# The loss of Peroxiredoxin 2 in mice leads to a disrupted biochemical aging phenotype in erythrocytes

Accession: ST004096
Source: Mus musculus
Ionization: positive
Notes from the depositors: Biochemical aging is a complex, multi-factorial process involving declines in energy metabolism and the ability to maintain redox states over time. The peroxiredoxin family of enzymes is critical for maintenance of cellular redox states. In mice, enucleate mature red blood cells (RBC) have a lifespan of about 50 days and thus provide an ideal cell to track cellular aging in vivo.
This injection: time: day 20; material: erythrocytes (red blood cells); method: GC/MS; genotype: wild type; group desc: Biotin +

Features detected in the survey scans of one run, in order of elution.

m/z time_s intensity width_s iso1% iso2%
98.1 373 8.8e4 2 - -
56.2 373 2.0e5 1 - -
96.0 373 8.4e4 3 - -
84.2 373 7.5e4 1 - -
128.2 374 2.2e5 2 - -
127.2 374 1.1e5 1 - -
269.1 375 6.1e4 2 - -
119.1 378 8.2e4 2 - -
298.7 378 9.6e4 1 - -
145.7 378 6.5e4 3 - -
72.1 379 1.2e5 1 - -
76.4 379 9.1e4 3 - -
221.3 379 6.9e4 2 - -
133.1 379 1.1e5 2 - -
119.9 379 5.9e4 4 - -
189.2 379 8.2e4 2 - -
188.1 380 7.8e4 2 - -
341.1 380 7.6e4 1 - -
77.9 380 6.3e4 3 - -
192.2 380 8.0e4 11 - -
96.0 381 8.7e4 2 - -
191.0 382 1.2e5 3 - -
146.7 384 2.4e5 2 - -
316.1 384 1.3e5 1 - -
150.9 385 6.5e4 2 - -
149.2 385 8.3e4 3 - -
192.1 385 8.1e4 5 - -
341.2 385 7.5e4 2 - -
120.2 385 6.1e4 3 - -
59.1 385 7.1e4 7 - -
72.1 386 1.5e5 7 - -
216.1 386 1.1e5 1 - -
71.2 386 5.9e4 4 - -
141.0 386 1.9e5 1 - -
146.2 386 7.4e4 2 - -
130.7 386 5.9e4 3 - -
206.4 386 7.7e4 5 - -
111.8 387 8.4e4 2 - -
224.2 387 9.2e4 2 - -
112.2 387 2.4e5 1 16 -
